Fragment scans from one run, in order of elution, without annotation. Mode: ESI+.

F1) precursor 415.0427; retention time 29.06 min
116.0526 336
172.1151 999
206.0370 480
208.0750 216
229.9723 960
273.8186 575
284.0790 181
286.0347 754
339.0975 260
413.3221 671

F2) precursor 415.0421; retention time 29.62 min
116.0525 316
128.1432 225
172.1151 952
206.0372 522
208.0750 260
229.9724 999
272.2884 131
286.0346 766
339.0973 281
413.3227 595

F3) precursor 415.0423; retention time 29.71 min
116.0526 210
128.1432 175
172.1150 892
206.0291 552
208.0750 201
229.9722 999
273.8185 581
286.0344 690
339.0974 327
413.3226 502

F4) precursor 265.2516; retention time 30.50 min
89.8783 50
135.1160 45
163.1474 77
177.1630 46
199.9438 45
202.2262 47
205.9491 59
206.0361 202
247.2410 999
253.0525 51

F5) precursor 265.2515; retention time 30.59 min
89.8782 76
149.1319 74
163.1474 77
195.1021 70
195.1374 106
202.2258 109
206.0510 382
206.1376 86
247.2412 999
253.0509 64

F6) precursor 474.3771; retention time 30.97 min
202.2248 33
206.0431 136
206.1297 23
236.1484 79
264.1036 25
273.8183 149
284.0781 40
373.0876 22
456.3667 999
457.3694 186

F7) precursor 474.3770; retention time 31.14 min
202.2256 42
206.0372 161
206.1227 29
236.1487 86
253.0524 34
264.1040 40
273.8184 208
449.8669 30
456.3665 999
457.3698 195

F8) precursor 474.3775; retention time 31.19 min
202.2268 35
205.9467 30
206.0318 148
236.1485 66
264.1042 39
273.8185 176
284.0783 24
346.0999 25
456.3672 999
457.3707 191

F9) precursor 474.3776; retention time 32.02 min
202.2288 52
205.9620 31
206.0490 152
206.1361 38
236.1483 122
273.8185 182
284.0782 33
449.8553 29
456.3669 999
457.3709 193

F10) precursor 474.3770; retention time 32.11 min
202.2291 44
205.9583 40
206.0450 136
236.1483 92
253.0449 28
264.1054 27
273.8184 178
284.0791 40
456.3667 999
457.3701 223

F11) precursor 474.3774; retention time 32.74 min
202.2304 97
205.9631 81
206.0491 414
206.1357 95
236.1483 96
272.2892 81
273.8208 108
284.0798 92
456.3674 999
457.3718 181

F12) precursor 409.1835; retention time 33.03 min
116.0527 140
172.1151 999
205.9572 35
206.0427 159
206.1288 28
237.1084 41
273.8187 173
280.0310 221
284.0787 37
391.3570 28

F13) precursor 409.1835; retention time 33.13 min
116.0527 140
172.1151 999
202.2292 39
206.0471 142
206.1337 31
237.1086 40
273.8188 164
280.0312 222
284.0797 43
351.1764 41

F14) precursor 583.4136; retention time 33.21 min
206.0464 496
221.1529 328
273.8188 586
325.2149 436
402.2912 276
436.2961 330
491.3511 348
502.3430 949
565.4015 999
567.3811 435

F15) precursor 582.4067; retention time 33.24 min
206.0502 569
221.1533 170
273.8185 683
325.2153 307
436.2957 376
463.3204 158
487.3203 141
489.3355 372
502.3432 999
567.3820 355

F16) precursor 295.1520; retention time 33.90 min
195.0990 483
202.2291 62
206.0418 239
206.1284 55
235.1295 65
237.1094 999
238.1127 75
273.8191 318
277.2171 63
284.0793 62

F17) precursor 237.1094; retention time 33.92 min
89.8800 105
96.9146 61
179.0676 999
202.1796 69
202.2305 118
205.9560 76
206.0416 537
206.1289 78
218.1703 67
233.8661 61

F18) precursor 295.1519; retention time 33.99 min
195.0989 560
202.2323 59
206.0411 304
235.1303 113
237.1094 999
238.1134 69
272.2915 67
273.8174 65
277.2172 79
284.0805 54

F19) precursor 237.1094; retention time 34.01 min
62.0425 63
93.8758 58
128.0078 61
179.0676 999
180.0705 74
181.1854 59
199.9274 76
202.2321 114
206.0464 471
206.1319 102

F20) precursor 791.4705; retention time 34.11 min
206.0502 97
273.8190 120
284.0795 26
489.2455 999
490.2489 229
543.2921 340
544.2948 101
647.7650 36
772.5806 34
789.5295 22

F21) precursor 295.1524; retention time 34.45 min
195.0991 544
199.9196 55
202.2330 68
206.0426 307
206.1284 61
235.1304 116
237.1095 999
238.1132 78
273.8192 336
284.0795 74

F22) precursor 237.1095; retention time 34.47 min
58.8931 68
89.8811 142
151.8392 72
173.9868 66
179.0678 999
199.9213 85
202.2327 152
205.9615 124
206.0463 550
206.1332 98

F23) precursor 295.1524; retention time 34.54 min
195.0991 478
205.9644 47
206.0504 287
235.1311 81
237.1095 999
238.1130 85
264.1058 47
273.8193 297
277.2144 49
284.0793 52

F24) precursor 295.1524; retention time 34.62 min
89.8819 60
195.0992 453
202.2339 68
206.0529 241
235.1294 69
237.1095 999
238.1125 94
264.1066 72
273.8193 310
277.2169 46

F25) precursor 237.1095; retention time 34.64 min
89.8817 137
116.1081 78
150.0179 72
161.9463 98
179.0677 999
199.9337 91
202.2342 115
205.9675 104
206.0534 538
206.1382 107

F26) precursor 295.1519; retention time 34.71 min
89.8807 56
195.0987 578
202.2311 72
206.0485 280
206.1339 62
235.1295 87
237.1090 999
238.1134 66
272.2918 52
273.0527 69

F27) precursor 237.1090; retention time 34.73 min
89.8814 135
127.0375 72
161.9574 72
163.8042 75
179.0674 999
180.0699 95
202.2336 131
205.9653 90
206.0521 529
206.1386 102

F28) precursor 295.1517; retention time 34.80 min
89.8812 62
195.0986 472
202.2323 66
205.9644 46
206.0506 263
235.1299 89
237.1089 999
238.1125 107
273.8185 311
277.2138 54

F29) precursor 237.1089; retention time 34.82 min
89.8818 123
93.0158 60
129.9944 82
143.9658 57
161.9511 66
179.0673 999
202.2343 81
206.0440 513
206.1296 92
223.1675 58

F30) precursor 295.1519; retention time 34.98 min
89.8819 49
161.9529 50
195.0987 464
202.2340 47
206.0503 221
235.1303 95
237.1089 999
238.1124 92
272.2862 50
273.8182 70

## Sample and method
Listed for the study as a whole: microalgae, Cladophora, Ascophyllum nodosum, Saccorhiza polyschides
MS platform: LTQ Orbitrap
Strain: CCAP 1070-2
Material: microalgal culture extract
Extract: ethyl acetate
Title: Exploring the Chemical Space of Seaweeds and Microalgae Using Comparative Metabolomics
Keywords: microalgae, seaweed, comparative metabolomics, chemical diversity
